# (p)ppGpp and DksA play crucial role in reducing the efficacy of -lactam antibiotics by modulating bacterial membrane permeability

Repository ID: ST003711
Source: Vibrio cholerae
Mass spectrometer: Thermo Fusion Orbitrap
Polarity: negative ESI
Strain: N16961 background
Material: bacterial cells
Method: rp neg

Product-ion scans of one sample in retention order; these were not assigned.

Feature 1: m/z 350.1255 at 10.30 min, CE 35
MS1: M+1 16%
61.9879[7]; 96.9598[48]; 215.0216[2]; 265.1478[100]; 266.1508[3]; 350.1256[4]

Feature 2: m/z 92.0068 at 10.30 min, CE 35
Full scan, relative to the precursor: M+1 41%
51.1519[93]; 51.9916[96]; 52.1123[84]; 54.7157[100]; 63.9240[97]

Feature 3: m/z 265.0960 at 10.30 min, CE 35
79.9572[2]; 96.9599[100]

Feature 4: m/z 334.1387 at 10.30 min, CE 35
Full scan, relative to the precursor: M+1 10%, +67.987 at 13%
96.9598[74]; 98.9557[3]; 149.9941[3]; 150.0152[2]; 150.9666[3]; 195.9183[3]; 265.1478[40]; 266.1512[100]; 267.1441[8]; 267.8853[3]; 307.9266[3]; 315.2641[3]

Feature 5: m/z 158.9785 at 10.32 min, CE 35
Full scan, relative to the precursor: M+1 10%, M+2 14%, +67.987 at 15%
58.8938[8]; 68.9953[30]; 100.0397[9]; 102.9884[100]; 130.9834[58]

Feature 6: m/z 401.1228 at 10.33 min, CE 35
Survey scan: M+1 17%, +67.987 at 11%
91.8660[3]; 96.9598[20]; 131.8466[3]; 174.9355[3]; 198.8595[3]; 247.8489[3]; 265.1479[100]; 266.1514[4]; 333.1350[5]; 367.8217[3]

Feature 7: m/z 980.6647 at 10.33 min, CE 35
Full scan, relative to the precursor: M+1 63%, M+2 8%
96.9599[20]; 265.1479[100]

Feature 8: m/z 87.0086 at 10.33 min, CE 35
52.1039[86]; 54.4531[94]; 56.5743[89]; 57.3561[100]; 72.9034[91]; 74.1119[81]

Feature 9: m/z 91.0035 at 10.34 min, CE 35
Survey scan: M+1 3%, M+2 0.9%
84.8333[100]; 85.5523[98]

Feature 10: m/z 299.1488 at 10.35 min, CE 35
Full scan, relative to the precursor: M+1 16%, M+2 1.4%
119.0498[2]; 171.9997[2]; 183.0119[11]; 184.0154[17]; 185.0078[62]; 185.0167[11]; 186.0152[3]; 200.0312[1]; 253.2536[4]; 299.1494[100]

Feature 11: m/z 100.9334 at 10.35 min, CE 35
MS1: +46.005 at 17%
50.4887[80]; 56.5650[81]; 60.5880[72]; 62.1064[78]; 63.9924[83]; 64.0906[92]; 64.8363[80]; 67.3162[83]; 70.5089[93]; 81.6334[86]; 97.1313[89]; 98.7324[100]

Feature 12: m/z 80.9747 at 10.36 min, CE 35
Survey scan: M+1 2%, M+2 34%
70.4794[91]; 70.4818[100]; 71.6134[93]; 74.3736[79]; 75.6203[86]; 76.2089[91]; 78.6991[83]

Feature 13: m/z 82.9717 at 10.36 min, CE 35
60.0562[85]; 66.9589[100]; 75.0362[72]

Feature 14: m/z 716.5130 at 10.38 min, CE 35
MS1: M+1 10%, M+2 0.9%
78.9588[4]; 140.0116[5]; 196.0377[2]; 253.2172[100]; 254.2206[47]; 255.2230[15]; 281.2485[19]; 282.2519[18]; 283.2665[13]; 480.3039[2]; 716.5172[30]

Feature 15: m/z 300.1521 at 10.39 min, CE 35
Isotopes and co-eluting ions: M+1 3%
63.0552[2]; 128.9950[2]; 132.0547[2]; 141.0810[2]; 146.9755[2]; 184.0141[5]; 185.0078[33]; 185.0163[6]; 186.0106[28]; 187.0178[5]; 248.1883[1]; 253.2523[3]; 254.2558[4]; 280.9996[2]; 300.1506[100]

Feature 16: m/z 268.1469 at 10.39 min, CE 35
98.9556[100]; 98.9638[24]; 152.9964[8]; 182.8564[7]; 225.9874[8]; 232.2683[8]; 248.3106[8]; 268.1461[66]

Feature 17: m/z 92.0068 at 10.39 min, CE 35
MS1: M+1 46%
54.0595[77]; 58.1222[87]; 59.8221[100]; 63.2457[85]; 64.3579[90]; 67.2926[79]; 68.7251[80]

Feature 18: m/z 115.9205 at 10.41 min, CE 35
58.9364[11]; 68.0238[9]; 85.0033[10]; 99.1209[12]; 99.9255[100]; 115.9203[71]

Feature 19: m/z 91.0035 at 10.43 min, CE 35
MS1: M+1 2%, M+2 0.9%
51.6078[94]; 52.9948[95]; 62.3705[100]; 72.1691[96]

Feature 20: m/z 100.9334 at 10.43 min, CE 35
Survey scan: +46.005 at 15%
50.2549[79]; 50.9879[94]; 51.8865[83]; 52.8446[87]; 55.6110[97]; 63.7811[84]; 75.1178[100]; 77.2498[90]; 80.5814[98]; 87.2979[97]

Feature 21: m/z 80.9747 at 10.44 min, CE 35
78.5603[100]

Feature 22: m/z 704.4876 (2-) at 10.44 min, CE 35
56.5652[2]; 59.0136[15]; 74.4011[2]; 78.9587[3]; 140.0115[5]; 147.7995[2]; 188.2721[2]; 196.0376[7]; 253.2174[6]; 254.2213[4]; 255.2330[68]; 269.2122[100]; 270.2165[3]; 452.2779[31]; 541.9828[2]; 617.2268[3]; 704.4871[91]; 998.0413[2]

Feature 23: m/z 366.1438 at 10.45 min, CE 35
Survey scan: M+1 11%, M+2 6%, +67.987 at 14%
68.8978[4]; 135.0211[4]; 150.0008[5]; 150.0089[4]; 150.0159[5]; 183.0121[7]; 297.1533[22]; 298.1564[100]; 299.1487[8]; 340.1983[5]

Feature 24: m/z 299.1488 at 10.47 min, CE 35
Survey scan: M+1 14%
119.0498[1]; 183.0120[7]; 184.0149[12]; 185.0078[50]; 185.0167[8]; 186.0157[13]; 186.0245[2]; 299.1498[100]

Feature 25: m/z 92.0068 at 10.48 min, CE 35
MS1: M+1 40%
51.1279[88]; 56.1891[100]; 56.5882[82]; 59.4899[73]; 63.9115[85]; 73.9127[73]; 74.9717[83]

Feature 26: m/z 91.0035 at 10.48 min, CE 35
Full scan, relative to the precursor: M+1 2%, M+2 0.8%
51.0823[89]; 53.1324[99]; 53.7769[86]; 57.9777[93]; 63.5797[96]; 71.1189[100]; 74.6255[86]; 81.6915[86]

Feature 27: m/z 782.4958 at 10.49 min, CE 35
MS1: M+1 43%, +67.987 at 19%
78.9587[3]; 140.0116[3]; 196.0379[2]; 253.2172[100]; 281.2485[38]; 478.2933[2]; 714.5079[40]

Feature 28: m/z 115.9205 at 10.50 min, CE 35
56.2861[8]; 56.4599[8]; 63.8704[9]; 70.4993[8]; 85.5945[8]; 99.9255[100]; 102.2714[9]; 115.9203[59]

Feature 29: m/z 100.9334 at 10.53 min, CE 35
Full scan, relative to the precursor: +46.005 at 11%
52.1368[91]; 56.2933[75]; 62.3564[100]; 68.1578[88]; 69.4670[80]; 74.8858[91]; 75.8417[95]; 80.3443[80]

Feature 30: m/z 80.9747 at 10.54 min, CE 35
52.8419[98]; 53.7384[90]; 73.9064[100]

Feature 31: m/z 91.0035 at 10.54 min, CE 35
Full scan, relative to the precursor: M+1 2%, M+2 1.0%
54.1768[77]; 55.7352[79]; 55.9764[72]; 63.5762[72]; 70.8129[93]; 74.8881[79]; 76.5868[100]; 76.6194[88]; 78.8996[88]

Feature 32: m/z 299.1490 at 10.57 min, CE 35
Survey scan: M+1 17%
98.9854[3]; 183.0117[10]; 184.0150[15]; 185.0078[62]; 185.0167[8]; 186.0151[11]; 202.8644[3]; 210.9719[3]; 275.0927[4]; 299.1492[100]

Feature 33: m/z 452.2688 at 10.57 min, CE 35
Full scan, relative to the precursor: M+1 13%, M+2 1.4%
78.9587[4]; 140.0110[3]; 196.0373[2]; 214.0488[2]; 253.2172[83]; 254.2206[100]; 255.2232[100]; 256.2253[3]; 452.2695[19]

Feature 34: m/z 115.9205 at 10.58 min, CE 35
55.0870[7]; 74.0699[7]; 77.9922[8]; 99.9255[100]; 115.9203[69]

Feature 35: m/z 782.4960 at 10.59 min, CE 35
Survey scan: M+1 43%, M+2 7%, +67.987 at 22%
78.9587[2]; 140.0114[3]; 196.0377[3]; 253.2172[100]; 281.2485[37]; 478.2937[3]; 714.5079[42]

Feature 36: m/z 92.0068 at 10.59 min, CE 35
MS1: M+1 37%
56.6040[100]; 58.3310[96]; 61.7841[89]; 74.0071[83]; 75.0727[89]

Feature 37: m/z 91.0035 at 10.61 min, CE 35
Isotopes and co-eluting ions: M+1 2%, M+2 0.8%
52.0579[100]; 59.9104[96]; 61.6155[100]; 65.2566[83]; 77.1802[92]

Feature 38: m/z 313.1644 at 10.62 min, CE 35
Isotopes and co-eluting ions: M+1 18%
119.0497[1]; 172.0001[2]; 183.0119[13]; 184.0153[17]; 185.0078[63]; 185.0167[10]; 186.0164[4]; 199.0233[2]; 313.1652[100]

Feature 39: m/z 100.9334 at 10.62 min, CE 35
51.3652[77]; 53.7191[79]; 58.6370[82]; 87.5102[90]; 87.5519[89]; 89.6689[100]; 90.2714[88]

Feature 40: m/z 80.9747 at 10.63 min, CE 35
56.6460[91]; 60.3552[74]; 61.1193[68]; 61.2412[84]; 68.6965[100]; 73.9206[68]

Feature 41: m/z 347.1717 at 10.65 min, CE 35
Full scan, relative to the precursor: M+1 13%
87.9760[100]; 99.9685[92]; 208.8675[82]; 232.2610[86]

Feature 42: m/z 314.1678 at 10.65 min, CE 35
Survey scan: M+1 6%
59.0136[5]; 119.0499[1]; 120.0531[1]; 171.9998[1]; 183.0118[2]; 184.0155[6]; 185.0078[35]; 185.0168[6]; 186.0108[24]; 187.0191[1]; 199.0228[1]; 269.2126[3]; 314.1665[100]

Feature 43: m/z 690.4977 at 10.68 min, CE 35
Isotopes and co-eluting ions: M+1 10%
78.9588[6]; 140.0115[5]; 152.9953[2]; 196.0377[4]; 225.1859[8]; 253.2172[85]; 254.2206[85]; 255.2340[100]; 256.2363[33]; 257.2393[10]; 311.1680[3]; 452.2776[3]; 453.2818[3]; 690.5008[50]

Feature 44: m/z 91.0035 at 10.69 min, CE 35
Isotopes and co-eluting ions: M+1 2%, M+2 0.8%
55.8779[92]; 61.7275[100]; 70.7382[87]; 72.9928[80]; 87.4734[93]

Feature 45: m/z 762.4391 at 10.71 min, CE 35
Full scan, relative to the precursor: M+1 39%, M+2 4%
183.0120[3]; 227.2017[2]; 253.2174[2]; 311.1685[100]

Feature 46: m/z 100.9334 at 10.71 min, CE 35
69.8429[100]; 97.9094[98]

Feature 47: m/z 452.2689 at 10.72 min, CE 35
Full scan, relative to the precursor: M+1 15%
67.8887[5]; 78.9586[18]; 84.1093[5]; 140.0112[5]; 149.9826[4]; 150.0012[6]; 150.0110[4]; 152.9957[8]; 196.0378[18]; 197.0412[12]; 198.0419[7]; 212.2049[5]; 253.2172[83]; 254.2205[100]; 255.2228[93]; 384.0310[4]; 404.4370[4]; 452.2680[49]

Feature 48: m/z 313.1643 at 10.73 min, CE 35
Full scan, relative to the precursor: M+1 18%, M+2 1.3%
119.0499[1]; 172.0002[1]; 183.0120[11]; 184.0151[13]; 185.0078[53]; 185.0167[8]; 186.0158[9]; 186.0246[1]; 199.0233[1]; 200.0310[1]; 313.1656[100]

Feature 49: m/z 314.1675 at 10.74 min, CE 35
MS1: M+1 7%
59.0135[2]; 64.0241[1]; 81.9527[1]; 98.8570[1]; 112.9850[1]; 183.0118[2]; 184.0152[3]; 185.0079[28]; 185.0168[5]; 186.0103[17]; 187.0191[4]; 187.0272[1]; 208.1738[1]; 247.9038[1]; 253.0111[1]; 269.2122[1]; 291.8759[1]; 314.1667[100]

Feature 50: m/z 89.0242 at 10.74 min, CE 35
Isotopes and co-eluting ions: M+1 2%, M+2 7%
54.9156[17]; 56.1802[15]; 57.6492[15]; 58.5597[14]; 62.1432[17]; 62.1603[16]; 68.8132[16]; 74.4798[18]; 86.7780[16]; 89.0241[100]

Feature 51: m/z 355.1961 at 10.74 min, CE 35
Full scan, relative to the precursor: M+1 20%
63.8894[2]; 77.0307[2]; 79.9572[3]; 81.9528[4]; 81.9611[2]; 96.9599[28]; 98.9556[44]; 98.9638[8]; 124.0530[2]; 124.9710[2]; 190.9922[5]; 204.8220[2]; 204.9892[2]; 210.9986[8]; 231.0052[6]; 251.0112[3]; 314.9853[2]; 355.1953[100]

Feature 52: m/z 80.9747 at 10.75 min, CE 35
52.1441[93]; 54.8194[100]; 56.5885[100]; 58.0406[74]

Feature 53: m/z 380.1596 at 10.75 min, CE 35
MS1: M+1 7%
183.0121[9]; 184.0153[3]; 185.0231[3]; 311.1685[29]; 312.1719[100]

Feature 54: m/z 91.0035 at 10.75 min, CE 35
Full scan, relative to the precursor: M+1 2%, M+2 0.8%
50.0340[87]; 54.0591[85]; 54.9912[84]; 56.9815[79]; 57.9387[86]; 59.0715[78]; 62.9152[82]; 65.0582[89]; 66.9822[94]; 67.9096[74]; 70.0461[85]; 70.0785[74]; 71.9573[84]; 83.9173[79]; 84.0540[88]; 84.8757[73]; 84.9352[90]; 88.0634[100]

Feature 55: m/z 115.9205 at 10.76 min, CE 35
53.7606[8]; 55.6564[8]; 56.3426[7]; 67.4589[7]; 69.6912[8]; 69.8196[8]; 71.5463[7]; 76.1824[8]; 81.9119[7]; 84.5936[8]; 93.5488[7]; 99.9255[100]; 115.9205[71]

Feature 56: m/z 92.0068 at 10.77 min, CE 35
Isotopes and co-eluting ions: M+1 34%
50.9494[72]; 56.0452[87]; 56.2034[78]; 56.4005[79]; 73.5667[75]; 75.5620[100]; 79.8274[76]; 89.3738[76]

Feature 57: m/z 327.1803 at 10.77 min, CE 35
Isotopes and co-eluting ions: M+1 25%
58.8882[2]; 85.9039[2]; 135.0708[2]; 141.8499[2]; 161.8308[3]; 183.0117[9]; 184.0153[13]; 185.0079[39]; 185.0166[6]; 186.0155[5]; 199.0229[5]; 204.7659[2]; 216.9264[2]; 224.9936[2]; 242.9864[14]; 289.2097[2]; 327.1810[100]

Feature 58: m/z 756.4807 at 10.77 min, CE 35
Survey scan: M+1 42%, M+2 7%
78.9587[3]; 140.0115[3]; 196.0378[3]; 253.2172[100]; 254.2205[7]; 255.2332[32]; 688.4919[43]; 756.4750[2]

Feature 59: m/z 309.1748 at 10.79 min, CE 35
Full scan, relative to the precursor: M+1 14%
79.9572[5]; 96.9598[69]; 108.0723[3]; 204.9893[27]; 224.9953[9]; 229.9385[3]; 245.0018[3]; 309.1740[100]

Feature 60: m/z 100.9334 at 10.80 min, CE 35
58.9672[100]; 64.3334[97]; 65.5890[92]; 70.6684[85]; 73.9820[93]; 78.7921[96]; 98.1197[92]
